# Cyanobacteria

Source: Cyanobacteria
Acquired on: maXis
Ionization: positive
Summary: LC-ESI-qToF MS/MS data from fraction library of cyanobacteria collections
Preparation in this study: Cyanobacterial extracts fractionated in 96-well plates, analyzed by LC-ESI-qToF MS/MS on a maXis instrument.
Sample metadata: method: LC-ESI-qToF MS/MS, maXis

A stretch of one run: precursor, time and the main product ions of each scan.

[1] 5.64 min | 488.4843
strong (>30%): 127.0349 137.1640 165.0949 221.0347 228.0591 233.7614 234.1900 258.8858 259.1228 270.2744 271.1321 273.1804 288.9201 290.0948 313.2715 314.2779 324.1247 359.1974 360.2122 366.2140 393.2363 394.2769 395.2692 401.2811 402.1784 425.7865 430.0424 435.2115 449.2578 454.1251 456.7621 469.3025 469.3413 471.3279 472.3362 482.6988

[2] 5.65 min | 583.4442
strong (>30%): 581.3643
medium (5-30%): 136.9287 168.1051 169.7966 194.0328 198.0473 201.1028 219.0305 232.1336 237.1197 285.0974 295.1924 307.1440 314.1755 331.1837 337.1598 339.3042 360.1297 370.1157 379.4334 390.2179 413.2022 416.9641 418.1730 465.5683 474.1555 483.9585 496.1239 527.8060 538.2060 543.7720 558.7741 561.6987 573.2068 573.2878 580.3395

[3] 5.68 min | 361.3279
strong (>30%): 121.9929 129.0658 133.0703 171.0799 190.0349 191.0346 194.9264 221.1116 232.9651 249.1067 255.1188 264.1888 286.2343 302.2159 302.8838 317.9749 327.1876 328.2610 332.1043 350.1133 357.3733 359.1080 359.1735 359.2066
medium (5-30%): 286.3126

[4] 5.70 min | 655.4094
strong (>30%): 226.9533 478.2587 504.1984 533.2121 540.2338 549.2017 553.2139 568.2283 579.2298 599.4128 640.2529 652.7999 653.2267
medium (5-30%): 153.0614 208.1126 211.0680 259.1772 321.2473 334.2069 359.2412 422.2096 466.1997 479.2557 491.2083 506.2164 509.3740 510.2173 523.1985 524.2055 527.0977 537.2065 551.1805 556.2325 569.2216 637.3663 638.2306

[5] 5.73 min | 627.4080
strong (>30%): 625.3913
medium (5-30%): 137.0170 145.1030 161.0374 185.0726 220.9427 249.1628 288.9201 305.1164 355.1532 363.2660 395.2252 427.2283 434.2484 493.1761 496.2583 503.1959 504.2037 505.1956 521.2137 535.2120 539.2260 545.2447 549.2109 550.2095 566.2485 568.2362 577.2040 583.2731 596.2126 609.2302 610.2300 610.2678 625.2700 625.3326 627.4034

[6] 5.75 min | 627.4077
strong (>30%): 625.3918
medium (5-30%): 139.1143 172.0650 221.1204 229.0818 251.1425 289.1872 313.2697 388.2041 399.2548 425.4990 451.7198 465.1520 475.1977 476.2157 478.2413 503.2141 512.2436 521.2181 523.9367 530.6714 531.1896 538.7970 539.1921 549.2141 550.2121 551.2295 567.2267 568.2401 577.2054 578.2038 581.2383 607.2590 609.2365 610.2357 625.2759

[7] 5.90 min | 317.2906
strong (>30%): 315.2215
medium (5-30%): 99.0556 121.0870 129.0455 167.1366 177.1287 201.0154 214.0328 214.9245 219.0366 219.0945 221.1010 234.1632 237.9325 240.9807 242.2766 244.0732 245.8545 249.9144 251.0885 259.1165 260.1039 261.0996 274.1186 274.1800 278.0428 280.2369 281.1136 283.1055 283.1925 299.1968 314.2250 315.1004 315.1569 315.1905 315.3088

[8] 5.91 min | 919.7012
strong (>30%): 161.1134 184.0808 187.1140 234.9616 239.0725 253.0762 287.1237 321.1548 341.2938 367.2467 371.1597 374.1731 389.1576 391.0400 396.2035 414.6882 449.4013 494.2867 502.1476 502.9951 516.3270 521.3488 545.1573 577.2493 610.2639 637.8842 641.7242 647.8985 746.3949 787.2416 789.9877 841.6793 850.4939 863.1617 867.2878 906.3514

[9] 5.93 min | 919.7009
strong (>30%): 91.0552 184.0700 220.2486 224.1726 226.9578 245.0316 270.1764 293.0509 371.1561 385.2151 385.9770 453.2480 454.2186 497.3882 498.1518 520.0276 534.2853 537.3344 565.9467 566.2781 583.2929 602.2636 639.4230 656.2568 677.9760 717.9634 723.2513 774.0773 784.3192 789.0070 790.0189 790.0748 811.6972 812.8314 882.4366 900.1503

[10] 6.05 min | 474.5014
strong (>30%): 236.1489
medium (5-30%): 133.0865 134.9453 154.0846 158.1546 175.1324 195.1433 210.0548 237.1751 239.1988 249.1005 263.1639 314.2785 317.2445 330.1240 330.1529 344.2636 344.4145 358.6761 359.0531 359.1832 366.2375 367.3117 389.8864 396.9288 397.8054 405.1948 417.9565 419.0556 424.0478 424.1748 449.2412 451.1433 456.3686 458.1881 472.3899

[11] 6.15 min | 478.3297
strong (>30%): 95.0880 132.0510 145.0459 145.1106 160.0721 180.0885 189.0872 194.9266 218.9513 222.2227 226.9699 229.1845 238.1568 252.1940 271.0865 274.0726 281.0771 288.1295 300.8686 313.2690 314.2781 341.3014 344.2598 345.2637 366.2415 370.1889 398.2382 404.9048 419.2023 438.7266 445.2187 475.3352 475.3817 475.8126 476.2011 476.3314

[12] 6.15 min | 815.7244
strong (>30%): 269.1245 288.1700 294.9308 325.1539 329.2317 347.2935 352.1045 367.1860 371.1965 390.2223 417.3467 418.6688 441.2099 448.1871 466.6902 483.1322 491.3809 505.4081 526.7833 544.8140 554.3155 567.8941 571.4083 580.3510 598.4027 627.3251 651.9570 655.4469 715.4655 717.1856 722.9628 759.0713 812.4883 812.5524 813.4751 813.5982

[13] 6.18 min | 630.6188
strong (>30%): 152.0692 153.0863 192.1282 224.0477 226.9478 235.1358 272.1626 276.1784 277.0984 288.9205 291.0280 323.2373 347.1601 352.2578 359.8870 365.1833 371.1813 373.0121 379.2684 379.3255 394.0839 400.2182 492.8991 511.2717 515.3244 521.2494 532.2687 549.1280 555.3328 556.2803 591.2767 593.1197 610.3530 612.9611 628.4341 629.0919

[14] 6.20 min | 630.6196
strong (>30%): 125.0558 163.1480 230.0167 290.0885 308.1284 326.1378 335.1102 348.1618 349.2058 362.2993 375.2173 376.0924 379.2651 381.2851 382.1986 385.7154 388.2596 396.0811 420.1767 424.8922 429.1357 449.1993 500.1259 537.2610 545.2554 547.6043 560.2717 566.6621 583.2891 590.9500 593.1374 611.3955 614.4292 623.1014 627.4009 629.0950

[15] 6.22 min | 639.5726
strong (>30%): 135.0541 147.9987 220.9521 229.0732 238.1630 252.0867 271.1521 285.1718 303.1370 313.2738 314.1478 321.0981 323.7383 326.2097 333.2442 350.1993 371.0854 375.2134 425.1755 439.1584 451.2089 485.2470 493.2349 513.2577 527.2630 549.2865 551.2234 555.2437 562.1241 581.2437 582.2380 595.2505 609.2590 620.4024 632.2888 637.1965

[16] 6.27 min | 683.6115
strong (>30%): 207.0407 226.9497 235.1663 287.1442 303.2444 315.1819 323.1407 327.0800 347.3270 361.1904 368.2048 419.1414 453.0917 457.2391 461.2473 480.1673 488.0343 491.3586 493.1730 565.2122 566.2125 568.3923 569.2749 583.2050 584.2102 596.2327 596.7394 597.3261 598.2379 599.2375 600.2437 615.9154 619.9119 647.2612 671.5607 681.3816

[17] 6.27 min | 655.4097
strong (>30%): 509.2206 568.2302 569.2270 570.2310
medium (5-30%): 184.0756 322.2222 326.0624 412.2045 430.2452 441.9543 446.9881 451.2068 470.6878 490.2478 506.8676 510.2381 513.1901 519.2090 520.1977 537.2120 542.2257 542.7772 552.2385 553.2144 554.2145 567.2195 568.3419 572.8220 581.2010 581.2368 583.2590 584.3131 596.2195 601.3611 653.2177 653.4365

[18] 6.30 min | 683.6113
strong (>30%): 136.0455 155.0000 158.9638 163.1149 218.9719 226.9488 243.0175 275.1953 293.2128 303.0779 315.1323 358.1487 389.0910 412.6649 429.2055 516.3273 534.7685 545.2784 552.8032 557.2894 565.2002 574.2798 578.7420 583.3944 585.4093 596.2175 597.2252 597.3226 598.2383 619.3666 622.7335 629.8043 661.2795 663.3971 664.7969 665.6899

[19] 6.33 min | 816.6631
strong (>30%): 109.0634 150.0657 196.1368 274.0034 286.0796 301.1309 329.1378 345.2015 352.6983 372.2206 382.2567 391.2330 439.2434 464.8693 506.3702 510.0439 537.3022 558.1164 598.3052 618.7676 626.4631 637.2966 653.4259 674.1978 684.4505 685.6796 688.3968 688.9764 708.6638 712.4561 730.4236 747.8636 759.4219 767.3328 813.4864 814.5627

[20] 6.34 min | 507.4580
strong (>30%): 104.1049 145.0650 155.0620 162.0797 169.1078 221.1206 229.0549 240.9128 313.2720 317.1099 322.2077 336.0504 339.2935 349.2242 361.1184 361.1675 365.8679 371.1556 376.1465 381.1901 425.1014 436.6783 439.2225 441.1596 441.5107 451.2467 456.5413 469.2899 470.2775 483.2195 488.3417 489.2215 492.2673 493.2523 496.2840 505.8286

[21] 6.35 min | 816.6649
strong (>30%): 134.0961 144.0960 145.1033 162.0113 201.1425 224.1489 261.1062 263.0518 265.0823 286.0762 314.1370 329.0331 331.1624 331.1913 332.2894 342.8433 343.2155 382.1090 390.1939 393.1284 415.1342 436.2294 478.2919 525.1495 541.2946 549.1463 563.2377 583.2983 615.3079 634.4217 702.1374 715.4281 763.8919 768.2426 773.3082 793.0252

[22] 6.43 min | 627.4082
strong (>30%): 481.1859 551.2351 568.2274 569.2260
medium (5-30%): 174.9376 185.0783 205.9512 257.0994 270.1273 335.1900 340.3608 351.0000 360.2114 394.2850 397.1269 411.0375 424.9003 463.0262 466.1914 467.6618 475.4782 481.2269 482.2051 492.2407 493.2256 495.2013 495.5882 553.2083 554.2169 570.2261 571.2368 584.5916 596.2967 606.8967 625.2672 625.3926

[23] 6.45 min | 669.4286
strong (>30%): 553.2417 567.2224 582.2491 583.2489 667.2393
medium (5-30%): 145.0986 260.1137 335.1501 471.1453 481.2216 502.1916 503.2055 504.2125 517.1776 518.1839 533.2245 535.2261 538.2582 539.2314 544.9766 550.2211 551.2289 554.2458 555.2515 564.2289 565.2064 565.2377 566.2036 566.2574 568.2258 577.2137 580.2258 584.2524 609.2311 610.2382 666.2280

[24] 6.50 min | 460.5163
strong (>30%): 110.9647 125.0981 129.0660 133.0843 156.0724 164.9192 171.0567 179.0061 188.0654 191.1064 199.0920 201.0806 213.8963 216.0903 235.0901 236.1560 243.1263 257.9395 258.0290 288.1229 293.1432 295.1771 315.1761 316.1754 336.3024 337.1837 373.6696 377.2003 381.2075 382.2104 393.2234 400.1546 425.9391 442.3240 446.0338 458.2865

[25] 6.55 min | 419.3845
strong (>30%): 111.0423 112.9860 130.0329 142.0622 155.0670 155.0992 162.0570 164.1177 173.0114 185.1299 187.0652 200.0998 205.2039 226.1583 240.8357 266.1558 269.2420 275.1616 293.1304 293.2146 311.3046 327.2275 333.1646 343.2340 350.8937 353.2106 358.1828 360.6914 363.1898 370.2426 389.2325 398.2993 409.2043 416.7169 417.1476 417.2802

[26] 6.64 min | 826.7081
strong (>30%): 123.0811 131.0765 136.1152 226.9413 245.1845 310.1894 375.2508 478.2867 565.6064 690.8323 707.4377 708.4359 745.3362 764.4960 768.2432 777.9525
medium (5-30%): 129.0682 203.1455 211.1031 216.9217 339.9025 376.2750 386.0438 411.2760 423.0981 575.1484 587.3232 676.0337 678.3896 702.9290 705.1622 722.0540 724.3441 779.4350 783.1223 814.3362

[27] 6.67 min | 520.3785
strong (>30%): 97.0989 124.0387 139.0370 158.9588 194.0524 201.1424 226.9548 227.1227 243.0392 267.0881 269.2125 276.1120 308.2682 316.2247 328.9789 343.1122 350.2140 350.2810 351.1455 361.2658 365.1983 376.3472 381.2974 382.6731 404.8527 441.1303 458.5502 471.1840 479.2039 491.6980 499.1783 517.3737 518.2007 518.3685 518.4125

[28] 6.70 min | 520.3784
strong (>30%): 111.1156 128.9822 140.9155 163.0741 171.1138 179.1044 188.0760 225.1389 237.0953 247.1541 276.1216 278.8913 279.2053 293.9300 322.1968 344.2851 360.9935 370.2346 375.2593 377.2006 392.2297 398.9128 418.6726 419.2061 419.2428 432.2074 435.3155 441.2346 447.2022 457.1833 460.9733 477.3369 479.1855 510.7584 517.3536 518.3832

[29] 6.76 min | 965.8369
strong (>30%): 276.1210 494.2881 495.2910
medium (5-30%): 236.0853 292.1239 461.2924 476.2754 478.2859 492.2686 496.2924 511.2766 921.4227
weak (<5%): 45.9011 133.9811 148.9346 158.9666 216.0947 221.0988 229.1456 243.9368 276.9860 277.1231 409.0961 462.2615 479.9453 490.1116 493.2719 493.7038 510.2716 529.2940 593.1873 595.2584 732.4372 913.9586 947.8348 961.4127

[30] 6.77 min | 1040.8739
strong (>30%): 158.9615 187.1092 226.9581 235.1084 277.1217 353.1772 387.0219 395.1592 426.8349 434.2415 449.5328 463.8836 467.3011 469.1137 485.3043 517.2325 520.8136 564.8970 573.1700 573.2272 581.7094 587.2606 594.3653 605.3691 677.3020 694.2151 757.1434 868.1039 897.0619 902.3079 953.5500 974.0394 986.5676 992.8084 1039.2184 1039.3467

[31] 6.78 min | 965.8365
strong (>30%): 276.1216 494.2874 495.2862
medium (5-30%): 140.0690 150.0903 175.0931 184.0703 208.0909 269.1214 277.1244 277.8575 291.1910 297.1152 318.2522 332.6816 340.1631 346.1896 394.2935 415.0779 430.9102 445.1519 448.2301 448.2975 449.2712 462.2588 475.3574 476.2798 492.2693 496.2993 497.1315 510.3276 567.2546 832.4698 872.6592 883.5967 919.1690

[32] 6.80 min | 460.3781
strong (>30%): 111.1136 129.0705 186.9048 187.8799 225.0406 227.0600 247.0605 255.9811 288.9245 304.2710 315.1750 315.9455 317.1102 321.1909 323.1552 329.8387 337.2372 356.0773 357.1782 363.8766 371.1929 373.6773 381.1919 385.0398 396.9965 397.1829 398.2662 401.1223 405.2174 417.1559 420.2299 433.2014 439.0270 441.3087 451.6783 453.1850

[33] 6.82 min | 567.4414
strong (>30%): 421.2353 565.3712
medium (5-30%): 99.0816 122.0589 168.9991 173.1291 175.1114 209.0496 221.1506 250.0907 257.1314 262.1200 327.1662 362.9186 372.2015 412.3012 415.0856 419.2426 422.2305 436.8032 456.3416 466.2317 477.2477 479.2438 493.2479 494.2584 495.1367 495.2705 498.3296 507.2930 519.2114 524.1149 546.8081 553.3695 563.6581 563.8566

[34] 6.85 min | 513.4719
strong (>30%): 97.1030 125.0181 141.0514 152.9953 156.9759 157.0492 158.0547 163.0338 165.0930 168.0451 185.0434 186.0479 199.0290 201.0374 218.0457 221.0469 231.0471 237.0761 239.0791 285.0936 292.0993 353.1286 371.1849 374.1122 385.1609 391.3004 405.1895 407.1986 415.1712 473.3423 475.1666 483.3294 495.3287 499.3478 511.2660 511.4115

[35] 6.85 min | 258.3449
strong (>30%): 105.0267 107.0838 113.8931 115.8401 120.8880 164.0159 172.0941 177.1634 198.9644 207.1726 227.0750 240.2722 256.1221 256.2632

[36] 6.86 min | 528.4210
strong (>30%): 138.0231 159.1096 172.1202 184.0946 187.1171 189.0381 199.1553 235.1329 236.1408 248.1565 253.1209 263.1263 267.1503 267.7034 268.0975 275.2039 301.2141 315.2210 332.2282 363.0612 379.1747 397.7106 498.0681 509.3662 525.4494 526.2450

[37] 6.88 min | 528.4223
strong (>30%): 111.1136 140.9700 145.0986 169.0561 217.1151 237.0894 238.0276 257.1156 277.1183 282.8815 323.2337 349.8084 350.9034 368.1399 380.8966 397.2718 415.2236 416.2135 424.8966 453.1002 456.1208 462.1836 473.2901 521.2629 526.2218 526.2748 526.3879

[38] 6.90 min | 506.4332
strong (>30%): 488.2917
medium (5-30%): 46.9217 108.0794 110.1048 121.0606 133.0978 147.1139 174.1331 175.1094 189.0706 191.1049 197.0182 207.0920 207.1394 219.1013 223.9462 224.1634 225.1418 225.1657 235.0958 289.1793 307.0816 338.9195 367.1836 372.1628 417.2162 424.2220 434.2905 474.2676 474.2963 475.2913 476.2717 489.2979 490.2935 491.2788 496.7137

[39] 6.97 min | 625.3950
strong (>30%): 305.2056 323.2178 324.2206
medium (5-30%): 166.0120 180.1125 181.0832 190.0762 226.9537 305.1740 325.2286 327.2210 347.2192 348.2323 449.2246 466.1918 479.2154 480.2185 487.2082 493.1890 494.1867 503.2128 504.2195 517.2141 517.3363 518.2523 521.2549 538.2196 539.2242 547.2481 548.2358 549.2427 553.2335 565.2231 589.2486 607.2538 608.2661

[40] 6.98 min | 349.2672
strong (>30%): 220.1425 249.1440 260.1761 270.3157 301.1758 329.2056 347.2146
medium (5-30%): 133.0544 162.9270 172.0809 173.1370 185.0947 219.1428 223.1284 227.1798 232.1370 237.1481 241.1107 257.1347 261.1507 268.0159 285.1550 287.2723 302.1885 305.1953 319.1827 347.0971 347.2565
